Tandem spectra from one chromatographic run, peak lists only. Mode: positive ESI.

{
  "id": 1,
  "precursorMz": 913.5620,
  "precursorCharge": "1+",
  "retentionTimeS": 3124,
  "peaks": {"93.0687": 4, "95.0843": 6, "107.0841": 3, "109.0997": 3, "121.0993": 3, "184.0705": 7, "203.0494": 6, "265.0045": 8, "283.0148": 100, "284.0183": 27, "285.0193": 17, "341.3005": 3, "342.3040": 3, "631.5465": 4}
}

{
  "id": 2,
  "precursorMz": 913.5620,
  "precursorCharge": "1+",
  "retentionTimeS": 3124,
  "peaks": {"264.9742": 3, "282.9761": 66, "283.9398": 16, "284.9962": 10, "629.6080": 6, "630.5908": 16, "631.6443": 21, "651.5520": 23, "652.5957": 67, "653.5564": 100, "670.6523": 4, "671.6264": 6}
}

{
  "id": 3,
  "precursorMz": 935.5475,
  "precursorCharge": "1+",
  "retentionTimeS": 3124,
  "peaks": {"203.0495": 2, "265.0042": 4, "283.0147": 100, "443.2467": 2, "653.5396": 16, "675.5224": 19, "693.5314": 3}
}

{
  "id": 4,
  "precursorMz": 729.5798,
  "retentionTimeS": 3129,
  "peaks": {"183.9981": 76, "545.4835": 10, "546.4753": 11, "669.4943": 92, "670.4907": 100, "671.4534": 3, "711.6019": 12}
}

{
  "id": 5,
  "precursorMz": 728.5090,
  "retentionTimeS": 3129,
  "peaks": {"146.9796": 100, "184.0705": 31, "413.2009": 2, "441.2315": 3, "523.4643": 45, "545.4455": 85, "669.4368": 68, "728.5087": 44}
}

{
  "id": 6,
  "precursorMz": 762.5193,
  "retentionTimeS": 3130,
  "peaks": {"184.0503": 84, "185.0036": 8, "186.0985": 3, "508.3716": 4, "577.5839": 100, "578.3295": 3, "603.6715": 3, "621.5485": 26, "625.6702": 3, "664.5010": 2, "703.6282": 9, "719.4727": 11, "744.7637": 6}
}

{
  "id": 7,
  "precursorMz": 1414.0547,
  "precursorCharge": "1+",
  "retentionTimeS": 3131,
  "peaks": {"706.6050": 86, "707.5829": 100, "708.5703": 26, "720.5897": 11, "721.6705": 16, "722.5686": 4, "889.6514": 4, "890.6666": 6, "891.6501": 3, "1354.1121": 4}
}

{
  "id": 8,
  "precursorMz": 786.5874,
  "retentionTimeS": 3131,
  "peaks": {"183.9973": 100, "481.4114": 6, "501.1036": 9, "503.6593": 6, "568.2722": 6, "586.3010": 10, "645.5633": 53, "646.2979": 13, "727.5358": 8, "728.7382": 11, "743.5157": 31, "750.7397": 6, "768.5499": 20, "771.6348": 6}
}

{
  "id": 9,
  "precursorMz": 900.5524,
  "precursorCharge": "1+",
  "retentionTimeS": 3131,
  "peaks": {"124.9979": 4, "184.0704": 100, "185.0730": 3, "265.0044": 2, "283.0146": 86, "284.0182": 13, "402.2681": 2, "617.5390": 2, "618.5455": 15, "640.5195": 4, "715.4620": 2, "900.5456": 3}
}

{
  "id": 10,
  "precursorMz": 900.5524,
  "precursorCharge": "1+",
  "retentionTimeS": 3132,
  "peaks": {"183.9965": 10, "282.9508": 100, "283.9622": 16, "512.3870": 8, "577.6832": 5, "617.5551": 8, "618.7111": 28, "639.5898": 18, "640.6405": 79, "658.7135": 14, "715.7211": 11, "841.7529": 10, "882.6487": 19, "883.6510": 9}
}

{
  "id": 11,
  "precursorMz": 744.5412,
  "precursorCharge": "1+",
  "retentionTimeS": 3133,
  "peaks": {"184.0001": 100, "185.0349": 3, "322.2776": 3, "423.3447": 4, "461.3441": 5, "479.3784": 2, "523.3113": 2, "621.5684": 9, "643.6127": 4, "683.6467": 2, "684.5863": 3, "685.4143": 4, "726.6388": 10}
}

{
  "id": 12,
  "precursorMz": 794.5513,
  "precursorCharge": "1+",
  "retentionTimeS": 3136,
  "peaks": {"184.0319": 100, "510.5982": 7, "524.6953": 3, "587.6844": 2, "611.7003": 5, "625.6118": 4, "652.5459": 3, "653.5379": 3, "664.7925": 2, "735.7200": 11}
}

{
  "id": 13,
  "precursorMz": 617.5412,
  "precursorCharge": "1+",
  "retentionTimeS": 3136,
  "peaks": {"93.0687": 14, "95.0843": 100, "97.0999": 35, "107.0841": 16, "109.0997": 67, "111.1152": 16, "121.0995": 28, "123.1151": 33, "135.1149": 16, "137.1305": 16, "147.1145": 10, "149.1303": 10, "277.2490": 11, "617.5415": 95}
}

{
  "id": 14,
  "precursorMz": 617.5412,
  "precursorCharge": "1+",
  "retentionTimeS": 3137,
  "peaks": {"189.1930": 19, "203.2084": 20, "259.2662": 21, "263.3149": 19, "267.2654": 19, "277.2927": 66, "279.2662": 19, "327.3616": 44, "333.3821": 100, "341.3412": 23, "347.3440": 21, "543.5812": 38, "558.4029": 34, "599.5409": 69}
}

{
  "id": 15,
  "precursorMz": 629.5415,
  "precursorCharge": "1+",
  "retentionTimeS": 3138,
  "peaks": {"91.0531": 14, "93.0687": 32, "95.0843": 65, "97.0999": 22, "107.0840": 27, "109.0997": 47, "119.0839": 13, "121.0995": 46, "123.1151": 27, "133.0991": 13, "135.1148": 24, "149.1299": 13, "341.3002": 100, "629.5408": 92}
}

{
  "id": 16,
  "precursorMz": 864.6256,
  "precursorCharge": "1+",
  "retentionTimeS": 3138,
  "peaks": {"103.9399": 6, "163.1408": 6, "184.0705": 100, "192.7911": 6, "220.0805": 6, "256.2591": 7, "284.2904": 16, "300.0154": 6, "315.0324": 6, "340.3833": 6, "388.2101": 6, "522.5172": 52, "620.2912": 6, "650.3407": 8}
}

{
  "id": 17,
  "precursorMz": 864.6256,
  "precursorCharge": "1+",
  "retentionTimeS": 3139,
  "peaks": {"183.9884": 5, "522.6696": 7, "540.5770": 100, "589.5303": 4, "679.6060": 12, "701.3466": 3, "702.6005": 8, "779.6285": 6, "804.6838": 9, "805.6663": 18, "806.4792": 5, "808.5387": 3, "828.7769": 4, "846.7831": 16}
}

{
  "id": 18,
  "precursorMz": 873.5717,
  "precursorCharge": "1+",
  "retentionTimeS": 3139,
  "peaks": {"184.0704": 100, "185.0738": 12, "269.2193": 3, "283.0142": 22, "284.0158": 3, "286.0202": 3, "287.2319": 4, "306.0925": 3, "409.7834": 2, "465.0887": 2, "591.5627": 3, "613.5507": 4, "678.3088": 3, "786.4108": 3}
}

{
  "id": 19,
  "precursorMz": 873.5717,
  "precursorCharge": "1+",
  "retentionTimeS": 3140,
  "peaks": {"184.0472": 7, "282.9335": 28, "283.9481": 10, "549.6694": 10, "589.7833": 15, "591.6098": 27, "613.6296": 100, "629.4849": 7, "688.6892": 25, "786.5201": 12, "813.6588": 11, "814.6599": 9, "829.6598": 7, "855.7092": 17}
}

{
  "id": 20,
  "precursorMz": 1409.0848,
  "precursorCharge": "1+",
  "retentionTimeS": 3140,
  "peaks": {"685.6847": 3, "703.6056": 76, "704.6028": 3, "706.6708": 90, "717.6661": 7, "720.6572": 11, "809.7540": 3, "886.8168": 2, "889.6331": 100, "890.3036": 3, "1350.2947": 3}
}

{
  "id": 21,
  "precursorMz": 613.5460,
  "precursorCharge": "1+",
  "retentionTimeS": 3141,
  "peaks": {"91.0530": 20, "95.0843": 9, "105.0683": 7, "119.0838": 9, "121.0995": 7, "131.0839": 6, "255.2281": 100, "256.2313": 71, "269.2225": 6, "283.2589": 88, "284.2623": 76, "287.2319": 12, "520.5001": 22, "521.5033": 13}
}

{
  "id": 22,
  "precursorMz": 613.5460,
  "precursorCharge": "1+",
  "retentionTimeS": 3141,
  "peaks": {"203.0838": 35, "253.2758": 13, "255.1829": 55, "256.2304": 41, "269.1784": 100, "271.1589": 14, "283.2453": 67, "284.2348": 55, "287.2792": 21, "309.2500": 25, "327.2942": 22, "343.3050": 12, "381.3244": 14, "557.3390": 32}
}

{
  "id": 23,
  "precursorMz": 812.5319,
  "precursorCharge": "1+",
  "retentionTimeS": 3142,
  "peaks": {"95.0843": 3, "104.1056": 2, "120.9645": 3, "184.0704": 100, "185.0734": 3, "207.9949": 17, "341.2998": 10, "428.2851": 2, "605.5359": 4, "627.5232": 9}
}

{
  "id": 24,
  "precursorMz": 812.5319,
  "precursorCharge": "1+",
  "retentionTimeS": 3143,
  "peaks": {"184.0023": 22, "208.0077": 9, "510.4637": 3, "603.5358": 4, "604.5532": 4, "605.7169": 5, "627.4974": 100, "628.3518": 5, "714.7063": 34, "725.5859": 7, "752.6304": 4, "753.6025": 29, "794.6305": 45, "803.0701": 4}
}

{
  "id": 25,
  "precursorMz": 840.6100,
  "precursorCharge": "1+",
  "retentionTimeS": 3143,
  "peaks": {"184.0907": 100, "582.5396": 17, "597.4741": 15, "599.6698": 12, "622.5189": 13, "653.6919": 15, "654.6454": 20, "655.7572": 46, "657.5225": 38, "780.4630": 12, "781.6296": 66, "782.6412": 19, "822.7688": 74, "823.7548": 15}
}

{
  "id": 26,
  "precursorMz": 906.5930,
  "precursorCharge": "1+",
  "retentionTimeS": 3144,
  "peaks": {"183.9062": 25, "568.0773": 19, "668.6677": 18, "701.7672": 18, "714.5557": 30, "794.5874": 24, "818.3014": 16, "846.5502": 49, "847.7947": 100, "848.7015": 26, "851.5553": 24, "888.5292": 50, "889.2390": 17, "889.8440": 47}
}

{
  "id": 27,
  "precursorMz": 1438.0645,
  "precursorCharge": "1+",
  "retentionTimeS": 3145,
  "peaks": {"706.5964": 90, "707.6039": 2, "720.6752": 13, "731.6312": 3, "732.6012": 100, "733.7137": 3, "746.6155": 15, "889.7443": 6, "915.6805": 7, "917.6329": 2, "1378.9824": 5}
}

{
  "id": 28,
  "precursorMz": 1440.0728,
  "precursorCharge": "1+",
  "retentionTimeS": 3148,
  "peaks": {"706.6337": 77, "707.6143": 83, "708.6617": 17, "720.6172": 10, "721.6213": 13, "732.5953": 80, "733.5778": 100, "734.5922": 27, "746.6050": 13, "747.6207": 14, "890.7262": 6, "915.7767": 5, "916.7227": 6, "1380.1083": 9}
}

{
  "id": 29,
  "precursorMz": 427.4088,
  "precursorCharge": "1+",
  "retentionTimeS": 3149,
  "peaks": {"97.0998": 13, "101.0584": 63, "106.8566": 6, "111.0425": 100, "111.1151": 12, "129.0527": 56, "139.1102": 6, "157.0334": 6, "185.1147": 7, "203.1236": 10, "244.8306": 6, "282.2600": 6, "299.9139": 5, "324.3172": 5}
}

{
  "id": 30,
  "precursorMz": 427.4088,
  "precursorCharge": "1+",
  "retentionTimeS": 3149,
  "peaks": {"167.1970": 22, "185.0959": 29, "199.2054": 17, "211.2055": 26, "224.2058": 29, "227.1059": 24, "261.0929": 19, "337.1502": 17, "367.3368": 34, "381.0192": 34, "383.7200": 39, "406.3300": 33, "409.4316": 100, "410.3656": 26}
}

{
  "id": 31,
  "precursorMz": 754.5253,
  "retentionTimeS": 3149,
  "peaks": {"95.0844": 3, "109.0998": 2, "146.9798": 100, "184.0707": 18, "265.2489": 2, "413.2012": 2, "467.2468": 3, "549.4800": 43, "571.4611": 48, "695.4523": 10, "754.5225": 2}
}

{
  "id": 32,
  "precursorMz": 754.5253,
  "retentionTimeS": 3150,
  "peaks": {"571.5590": 16, "572.5619": 2, "695.5293": 100, "696.4948": 15}
}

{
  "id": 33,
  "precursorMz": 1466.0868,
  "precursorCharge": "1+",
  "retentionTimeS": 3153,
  "peaks": {"732.6525": 92, "733.6191": 100, "734.5918": 22, "746.6304": 13, "747.6083": 16, "748.6307": 4, "915.6542": 5, "916.6523": 7, "1406.1055": 4, "1407.1826": 3}
}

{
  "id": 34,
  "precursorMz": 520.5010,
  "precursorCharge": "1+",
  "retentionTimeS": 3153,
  "peaks": {"252.2648": 13, "256.2595": 2, "264.2646": 100, "282.2748": 21, "502.4919": 2, "520.4985": 3}
}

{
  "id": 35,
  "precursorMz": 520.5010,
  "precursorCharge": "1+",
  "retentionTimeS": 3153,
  "peaks": {"139.1168": 3, "247.2363": 4, "256.2064": 3, "264.2270": 100, "265.2849": 2, "496.3663": 5, "502.4852": 98}
}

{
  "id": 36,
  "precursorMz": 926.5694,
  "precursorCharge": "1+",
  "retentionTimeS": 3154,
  "peaks": {"283.0371": 100, "345.2531": 69, "481.2761": 62, "560.6511": 80, "665.6240": 55, "667.0384": 53, "667.6888": 52, "682.7986": 61, "732.8699": 62, "736.6616": 59, "764.7358": 68, "907.9364": 68, "908.8785": 89, "909.6942": 57}
}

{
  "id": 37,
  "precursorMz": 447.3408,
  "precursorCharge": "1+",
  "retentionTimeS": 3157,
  "peaks": {"141.1400": 44, "149.1197": 7, "261.2433": 11, "287.8608": 6, "289.0788": 100, "341.1223": 5, "403.3708": 7, "431.2065": 95, "432.2924": 6}
}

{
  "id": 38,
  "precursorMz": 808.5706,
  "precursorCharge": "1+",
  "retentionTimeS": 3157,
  "peaks": {"184.0206": 100, "185.0413": 10, "525.3107": 3, "554.1067": 3, "585.7543": 3, "601.7008": 3, "646.6426": 4, "749.6777": 27, "765.4904": 5, "790.6134": 4}
}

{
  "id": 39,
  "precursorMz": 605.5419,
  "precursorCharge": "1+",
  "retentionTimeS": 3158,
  "peaks": {"95.0844": 72, "97.1000": 37, "109.0998": 52, "111.1154": 18, "121.0996": 20, "123.1153": 25, "135.1150": 19, "137.1306": 11, "149.1305": 12, "151.1459": 7, "247.2387": 8, "265.2491": 19, "267.2647": 8, "605.5430": 100}
}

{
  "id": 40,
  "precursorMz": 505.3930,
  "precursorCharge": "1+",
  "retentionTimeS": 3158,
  "peaks": {"95.0840": 53, "108.0430": 51, "123.1143": 41, "257.2639": 34, "265.2672": 30, "266.2144": 18, "266.2813": 72, "267.2854": 100, "338.0614": 22, "372.7479": 21, "403.8341": 16, "487.4965": 22}
}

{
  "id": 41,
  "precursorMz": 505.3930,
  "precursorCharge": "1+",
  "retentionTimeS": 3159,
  "peaks": {"238.1201": 7, "256.2134": 8, "265.2823": 7, "266.2651": 100, "435.1530": 12, "488.3863": 22}
}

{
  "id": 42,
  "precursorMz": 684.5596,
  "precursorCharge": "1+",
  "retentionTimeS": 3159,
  "peaks": {"252.2650": 11, "253.2684": 11, "254.2716": 3, "264.2648": 98, "265.2682": 100, "266.2715": 30, "282.2751": 9, "283.2784": 11, "284.2816": 4, "504.4993": 5, "505.5099": 3, "506.5127": 5, "522.5076": 5, "684.5583": 3}
}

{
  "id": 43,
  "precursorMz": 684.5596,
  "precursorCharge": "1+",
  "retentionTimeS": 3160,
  "peaks": {"264.2233": 55, "265.2421": 62, "266.2394": 22, "429.1026": 5, "491.4760": 6, "502.6078": 23, "503.5482": 84, "504.5429": 100, "505.5945": 8, "506.5680": 10, "507.2064": 3, "520.6934": 11, "521.5747": 21, "522.5853": 27}
}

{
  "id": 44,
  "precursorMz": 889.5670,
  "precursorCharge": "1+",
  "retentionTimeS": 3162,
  "peaks": {"283.0104": 100, "283.8396": 36, "285.1262": 11, "383.2781": 12, "505.5112": 18, "565.3906": 20, "607.6436": 79, "629.7562": 66, "706.7776": 16, "756.0608": 13, "779.6187": 21, "830.6218": 30, "871.7683": 31, "881.1183": 16}
}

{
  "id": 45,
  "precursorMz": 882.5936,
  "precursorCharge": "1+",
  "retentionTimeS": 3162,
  "peaks": {"184.1190": 14, "640.5529": 11, "654.3294": 14, "662.4995": 10, "700.5471": 18, "784.9236": 21, "821.7794": 13, "823.7521": 21, "826.6492": 14, "832.6558": 55, "846.8026": 18, "864.5398": 15, "874.0127": 20, "882.5839": 100}
}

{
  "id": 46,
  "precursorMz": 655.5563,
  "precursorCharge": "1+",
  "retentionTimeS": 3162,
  "peaks": {"91.0531": 45, "93.0686": 34, "95.0843": 77, "97.0999": 30, "105.0685": 48, "109.0997": 54, "119.0839": 54, "121.0994": 24, "123.1151": 24, "131.0836": 24, "133.0993": 38, "147.1147": 23, "203.1763": 29, "655.5560": 100}
}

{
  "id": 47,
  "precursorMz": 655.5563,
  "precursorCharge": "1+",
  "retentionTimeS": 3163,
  "peaks": {"171.0481": 5, "199.0786": 5, "201.1502": 6, "203.1061": 12, "215.1171": 9, "229.1403": 5, "267.2270": 8, "297.2113": 12, "315.2753": 9, "341.3405": 34, "353.2768": 5, "371.2759": 39, "581.6450": 5, "655.5592": 100}
}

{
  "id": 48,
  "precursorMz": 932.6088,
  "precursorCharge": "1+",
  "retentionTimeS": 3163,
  "peaks": {"287.1923": 29, "591.3912": 29, "631.8987": 20, "643.4156": 22, "676.4410": 19, "732.6671": 42, "739.3254": 20, "829.4323": 29, "864.0646": 19, "873.8054": 32, "874.5430": 100, "877.8302": 23, "914.0679": 20, "914.8638": 36}
}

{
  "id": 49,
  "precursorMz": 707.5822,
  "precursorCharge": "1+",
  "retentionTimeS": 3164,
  "peaks": {"124.9978": 2, "184.0705": 100, "185.0741": 31, "186.0748": 20}
}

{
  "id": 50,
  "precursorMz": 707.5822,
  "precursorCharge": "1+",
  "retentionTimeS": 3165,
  "peaks": {"183.9873": 100, "185.0064": 35, "186.0054": 26, "690.7263": 6}
}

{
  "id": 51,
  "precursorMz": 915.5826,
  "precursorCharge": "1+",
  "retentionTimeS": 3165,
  "peaks": {"104.1056": 5, "124.9983": 2, "184.0704": 100, "217.1913": 2, "297.2523": 6, "315.2638": 10, "341.3004": 12, "371.2893": 16, "655.5544": 8, "732.5436": 3, "915.5884": 2}
}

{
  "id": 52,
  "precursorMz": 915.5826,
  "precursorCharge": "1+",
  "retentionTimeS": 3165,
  "peaks": {"297.2730": 3, "341.3102": 4, "371.2606": 11, "655.5878": 100, "656.8494": 3, "732.6071": 5, "897.6069": 7}
}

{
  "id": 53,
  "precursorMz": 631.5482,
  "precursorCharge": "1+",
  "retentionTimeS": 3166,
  "peaks": {"93.0686": 49, "95.0842": 85, "96.0877": 29, "97.0999": 28, "107.0841": 37, "109.0997": 52, "110.1030": 22, "121.0994": 45, "123.1151": 28, "135.1149": 33, "341.3002": 56, "342.3033": 100, "343.3062": 65, "631.5491": 82}
}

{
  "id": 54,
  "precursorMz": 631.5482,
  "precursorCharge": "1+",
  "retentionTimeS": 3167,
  "peaks": {"243.2769": 9, "271.2365": 8, "272.0334": 10, "292.2573": 16, "341.1879": 42, "342.3796": 87, "343.3837": 67, "347.2175": 22, "389.3376": 10, "397.3296": 7, "469.4385": 8, "595.7793": 6, "613.6940": 18, "631.5572": 100}
}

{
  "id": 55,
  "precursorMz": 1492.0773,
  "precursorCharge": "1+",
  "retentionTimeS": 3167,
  "peaks": {"706.6547": 7, "732.5931": 97, "733.5355": 51, "734.6404": 15, "746.6533": 20, "758.5162": 59, "759.5550": 47, "760.6047": 100, "773.6725": 8, "774.6766": 15, "786.6320": 11, "915.7262": 11, "969.6516": 7, "1433.1892": 11}
}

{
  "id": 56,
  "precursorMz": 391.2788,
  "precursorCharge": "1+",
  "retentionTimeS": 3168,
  "peaks": {"149.0944": 49, "167.1165": 20, "195.0150": 100, "373.3622": 97}
}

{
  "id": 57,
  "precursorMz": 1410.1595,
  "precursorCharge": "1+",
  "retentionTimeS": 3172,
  "peaks": {"678.5735": 7, "679.5679": 4, "705.6417": 100, "706.6115": 52, "719.6245": 4, "720.6102": 2, "732.6476": 5, "733.6177": 2, "888.6483": 44, "889.6292": 42}
}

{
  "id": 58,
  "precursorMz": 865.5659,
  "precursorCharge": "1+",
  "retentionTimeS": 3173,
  "peaks": {"446.4663": 34, "448.3879": 19, "536.5654": 14, "546.3081": 9, "556.4335": 23, "626.3040": 28, "715.7115": 28, "779.2197": 13, "806.7538": 51, "837.0953": 27, "848.7555": 100, "859.5175": 14}
}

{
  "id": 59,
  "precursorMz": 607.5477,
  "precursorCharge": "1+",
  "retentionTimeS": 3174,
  "peaks": {"95.0843": 47, "96.0876": 18, "97.0999": 23, "98.1032": 11, "109.0997": 31, "110.1030": 14, "111.1152": 13, "121.0995": 15, "123.1152": 14, "124.1184": 9, "135.1149": 14, "136.1180": 9, "266.2520": 10, "607.5479": 100}
}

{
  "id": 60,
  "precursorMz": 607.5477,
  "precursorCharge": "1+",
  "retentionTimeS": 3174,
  "peaks": {"247.2582": 15, "248.1825": 19, "249.2010": 12, "265.2592": 77, "266.2151": 100, "267.2881": 62, "268.2492": 32, "269.2298": 15, "286.3054": 7, "321.2830": 11, "322.2178": 28, "323.3145": 16, "532.6027": 12, "533.5413": 21}
}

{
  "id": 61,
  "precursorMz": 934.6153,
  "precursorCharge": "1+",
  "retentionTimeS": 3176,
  "peaks": {"286.9680": 8, "298.1874": 4, "629.5790": 100, "692.5267": 6, "732.6200": 8, "733.7292": 3, "858.9557": 6, "874.6230": 3, "875.7815": 10, "878.7047": 4, "899.6360": 6, "908.5494": 5, "916.8037": 10, "917.5763": 8}
}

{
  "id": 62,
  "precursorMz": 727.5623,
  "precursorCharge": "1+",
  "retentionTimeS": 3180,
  "peaks": {"146.9797": 100, "184.0706": 3, "504.5063": 2, "522.5164": 27, "544.4979": 78, "668.4886": 10}
}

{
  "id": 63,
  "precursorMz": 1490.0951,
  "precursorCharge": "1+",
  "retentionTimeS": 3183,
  "peaks": {"732.5931": 100, "733.6187": 7, "746.6453": 15, "756.5536": 6, "757.8090": 9, "758.6274": 90, "759.2347": 4, "772.6372": 18, "783.7382": 3, "784.7097": 2, "915.6190": 6, "941.6975": 6, "1431.1969": 6}
}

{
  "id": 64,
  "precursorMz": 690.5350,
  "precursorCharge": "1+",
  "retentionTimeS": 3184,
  "peaks": {"184.0968": 100, "265.2323": 15, "288.2899": 4, "336.3650": 3, "364.3789": 3, "408.4303": 3, "482.4822": 4, "549.7391": 3, "616.4648": 4, "629.5699": 7, "630.5258": 13, "631.4855": 42, "672.5691": 8, "681.2438": 8}
}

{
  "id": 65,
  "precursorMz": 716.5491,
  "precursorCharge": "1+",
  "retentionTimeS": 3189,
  "peaks": {"183.9769": 100, "661.2021": 2, "698.9521": 3}
}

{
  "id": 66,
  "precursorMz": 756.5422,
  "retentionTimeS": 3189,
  "peaks": {"146.9797": 16, "184.0706": 100, "550.4824": 5, "551.4866": 2, "571.4611": 2, "572.4648": 11, "573.4677": 5, "696.4558": 6, "697.4597": 3, "756.5359": 3}
}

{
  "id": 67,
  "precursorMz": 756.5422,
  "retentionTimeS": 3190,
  "peaks": {"184.0233": 51, "571.5858": 3, "572.5171": 15, "573.4908": 13, "695.6090": 8, "696.5248": 100, "697.4991": 88, "698.3177": 2}
}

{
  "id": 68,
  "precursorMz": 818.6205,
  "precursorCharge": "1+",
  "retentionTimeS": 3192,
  "peaks": {"184.0537": 100, "566.6405": 6, "602.6567": 7, "610.5398": 13, "633.5926": 36, "650.5878": 11, "652.4772": 14, "677.7067": 8, "757.3053": 10, "758.4185": 23, "759.5751": 21, "776.8041": 8, "790.6112": 18, "800.4590": 39}
}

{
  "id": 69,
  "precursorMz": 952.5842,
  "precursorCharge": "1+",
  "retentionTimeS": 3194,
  "peaks": {"262.1844": 23, "281.3453": 23, "610.7769": 47, "613.2883": 24, "628.6438": 100, "691.6353": 23, "692.3602": 80, "712.7053": 37, "758.7211": 75, "854.5939": 28, "892.5082": 24, "894.2074": 23, "933.7128": 44, "940.9941": 35}
}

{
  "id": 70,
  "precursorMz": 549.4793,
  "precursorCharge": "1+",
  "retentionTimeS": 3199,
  "peaks": {"93.0686": 17, "95.0843": 100, "97.0999": 45, "107.0840": 15, "109.0997": 69, "111.1152": 23, "121.0995": 54, "123.1151": 40, "135.1149": 46, "137.1305": 22, "149.1302": 20, "219.2076": 9, "237.2176": 17, "549.4792": 67}
}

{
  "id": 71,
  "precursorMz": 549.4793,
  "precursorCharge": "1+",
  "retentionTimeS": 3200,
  "peaks": {"121.0894": 15, "135.0461": 48, "137.0822": 19, "184.0125": 21, "211.2401": 43, "219.2020": 31, "229.1190": 11, "237.2475": 100, "239.2070": 92, "247.2867": 16, "252.1171": 20, "265.2761": 42, "313.3080": 35, "531.4294": 18}
}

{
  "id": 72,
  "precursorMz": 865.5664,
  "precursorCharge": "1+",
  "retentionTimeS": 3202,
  "peaks": {"268.1220": 31, "464.4301": 34, "523.0415": 16, "527.8108": 17, "546.1219": 20, "583.1556": 16, "583.8397": 25, "680.5829": 24, "682.6808": 22, "697.0363": 35, "705.8040": 33, "780.6477": 87, "806.5990": 100, "809.4105": 32}
}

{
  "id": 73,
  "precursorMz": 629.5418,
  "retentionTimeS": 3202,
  "peaks": {"93.0686": 10, "95.0843": 17, "97.0999": 7, "107.0841": 8, "109.0997": 13, "121.0995": 11, "123.1151": 8, "135.1148": 7, "163.1459": 4, "205.1918": 9, "267.2643": 5, "271.2378": 5, "341.3002": 59, "629.5410": 100}
}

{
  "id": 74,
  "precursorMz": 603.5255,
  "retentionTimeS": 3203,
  "peaks": {"93.0687": 21, "95.0843": 100, "97.0999": 40, "107.0841": 19, "109.0997": 70, "111.1153": 20, "121.0994": 39, "123.1151": 37, "135.1149": 34, "137.1305": 18, "149.1302": 16, "263.2330": 14, "265.2487": 18, "603.5253": 89}
}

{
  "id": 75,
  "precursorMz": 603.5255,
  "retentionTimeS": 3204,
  "peaks": {"149.1576": 2, "163.0770": 2, "245.2386": 3, "247.1491": 3, "263.1950": 12, "265.2629": 14, "267.2857": 6, "319.2148": 16, "321.2800": 4, "339.2903": 2, "341.3840": 5, "529.5599": 6, "547.6823": 2, "603.5314": 100}
}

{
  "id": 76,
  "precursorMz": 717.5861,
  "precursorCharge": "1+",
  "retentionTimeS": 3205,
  "peaks": {"184.1083": 100, "185.1568": 10, "209.0528": 4, "413.3177": 6, "460.3588": 4, "577.6696": 8, "621.7063": 3, "658.5942": 5, "700.6396": 11}
}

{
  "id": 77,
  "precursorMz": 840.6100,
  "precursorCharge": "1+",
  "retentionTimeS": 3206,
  "peaks": {"184.0851": 12, "476.3008": 8, "504.5412": 10, "627.6216": 17, "653.4788": 7, "654.7838": 9, "655.6255": 100, "699.6942": 29, "755.5157": 8, "774.7974": 9, "780.7247": 25, "781.6830": 30, "782.7203": 8, "822.6995": 44}
}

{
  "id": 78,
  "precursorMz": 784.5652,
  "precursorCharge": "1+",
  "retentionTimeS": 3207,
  "peaks": {"183.9965": 100, "185.0565": 27, "186.0809": 13, "724.7889": 2, "725.5470": 9}
}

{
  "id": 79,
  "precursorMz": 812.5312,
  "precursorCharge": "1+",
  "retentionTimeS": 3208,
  "peaks": {"184.0761": 31, "482.6967": 16, "502.4792": 15, "508.4574": 20, "515.1193": 14, "612.5139": 17, "627.9403": 31, "629.8827": 15, "650.7441": 12, "714.8884": 15, "736.6089": 11, "753.5793": 100, "781.2950": 23, "794.7612": 49}
}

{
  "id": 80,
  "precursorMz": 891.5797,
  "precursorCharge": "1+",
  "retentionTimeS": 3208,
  "peaks": {"267.1328": 29, "464.4378": 36, "465.3871": 29, "567.1397": 32, "584.5457": 30, "609.4484": 28, "631.6716": 100, "635.3649": 33, "720.7092": 22, "750.8098": 23, "793.6287": 45, "831.1613": 27, "832.4034": 51, "873.8909": 94}
}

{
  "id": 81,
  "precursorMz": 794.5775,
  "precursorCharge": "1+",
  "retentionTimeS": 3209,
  "peaks": {"184.0508": 100, "185.1069": 29, "186.1319": 7, "224.1707": 6, "250.3170": 6, "463.3345": 7, "611.5493": 61, "614.7461": 8, "664.9045": 7, "696.7794": 14, "734.6101": 8, "735.6946": 29, "776.8715": 6, "777.6924": 7}
}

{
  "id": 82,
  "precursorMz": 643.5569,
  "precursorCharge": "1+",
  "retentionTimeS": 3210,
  "peaks": {"91.0531": 23, "93.0687": 79, "95.0844": 100, "97.1000": 31, "105.0686": 20, "107.0842": 50, "109.0998": 66, "111.1154": 14, "121.0996": 52, "123.1152": 30, "135.1150": 36, "149.1304": 12, "191.1765": 27, "643.5559": 88}
}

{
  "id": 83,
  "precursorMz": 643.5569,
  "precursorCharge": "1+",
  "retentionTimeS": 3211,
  "peaks": {"159.0808": 10, "173.1343": 7, "191.1385": 18, "267.2643": 18, "285.2518": 39, "303.3503": 12, "323.3560": 9, "341.3069": 79, "345.3125": 8, "359.3012": 100, "375.3759": 8, "551.4930": 7, "569.5984": 19, "587.7033": 14}
}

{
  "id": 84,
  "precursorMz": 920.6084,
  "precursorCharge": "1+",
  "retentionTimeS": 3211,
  "peaks": {"248.9352": 16, "439.3968": 10, "507.7867": 11, "515.4211": 16, "582.5067": 16, "640.5787": 12, "652.7386": 18, "660.6903": 15, "713.6844": 16, "779.6538": 14, "800.7960": 11, "861.6366": 23, "902.4746": 100, "903.4788": 54}
}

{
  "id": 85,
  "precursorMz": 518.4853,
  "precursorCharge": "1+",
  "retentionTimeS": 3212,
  "peaks": {"250.2493": 13, "256.2597": 2, "262.2489": 100, "280.2595": 20}
}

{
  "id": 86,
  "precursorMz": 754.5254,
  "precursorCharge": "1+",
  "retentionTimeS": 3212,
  "peaks": {"95.0843": 6, "97.0999": 2, "109.0997": 4, "121.0994": 3, "123.1151": 3, "124.9981": 2, "135.1148": 3, "146.9796": 100, "184.0704": 43, "185.0742": 2, "439.2153": 3, "441.2310": 2, "549.4793": 27, "571.4604": 19}
}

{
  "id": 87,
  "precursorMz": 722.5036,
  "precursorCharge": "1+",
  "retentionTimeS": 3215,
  "peaks": {"91.0531": 11, "93.0687": 11, "95.0844": 12, "105.0686": 9, "117.0683": 10, "119.0840": 13, "121.0995": 9, "129.0529": 12, "131.0838": 12, "184.0706": 100, "185.0743": 18, "266.2804": 20, "359.2532": 60, "364.2563": 28}
}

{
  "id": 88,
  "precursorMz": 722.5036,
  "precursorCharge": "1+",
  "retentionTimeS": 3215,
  "peaks": {"184.0467": 10, "185.0345": 3, "359.2684": 30, "362.3592": 6, "364.2687": 100, "597.5374": 3, "598.5633": 7, "704.5577": 17, "705.4985": 2}
}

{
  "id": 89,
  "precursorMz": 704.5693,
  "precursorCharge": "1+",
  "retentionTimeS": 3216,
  "peaks": {"183.9927": 100, "185.0675": 3, "266.2687": 11}
}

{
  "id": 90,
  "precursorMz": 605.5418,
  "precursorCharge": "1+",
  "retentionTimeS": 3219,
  "peaks": {"95.0842": 49, "97.0999": 27, "109.0996": 34, "111.1153": 14, "121.0994": 15, "123.1151": 17, "135.1147": 15, "137.1305": 7, "149.1301": 8, "151.1459": 5, "247.2381": 8, "265.2486": 21, "267.2637": 8, "605.5408": 100}
}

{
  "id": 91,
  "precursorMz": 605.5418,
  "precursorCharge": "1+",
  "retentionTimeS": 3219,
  "peaks": {"135.0572": 4, "137.0727": 6, "149.1674": 5, "151.0874": 8, "163.1464": 5, "247.2395": 21, "249.2057": 7, "265.2159": 100, "267.2286": 42, "321.2527": 47, "323.2237": 4, "341.2945": 11, "531.5715": 27, "549.5966": 4}
}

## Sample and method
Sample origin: Homo sapiens
Instrument: LTQ Orbitrap Velos
Preparation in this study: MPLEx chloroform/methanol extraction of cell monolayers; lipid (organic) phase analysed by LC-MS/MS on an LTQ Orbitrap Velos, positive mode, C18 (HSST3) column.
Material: cultured lung cells, lipid extract
Time: 48 h
Method: lipidomics LC-MS/MS, positive mode, C18 column, LTQ Orbitrap Velos
Extract: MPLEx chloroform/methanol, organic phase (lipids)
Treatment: pandemic H1N1 influenza virus (Cal04)
Strain: Calu-3
Study: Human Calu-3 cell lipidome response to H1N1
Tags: omics, lipidomics, H7N9
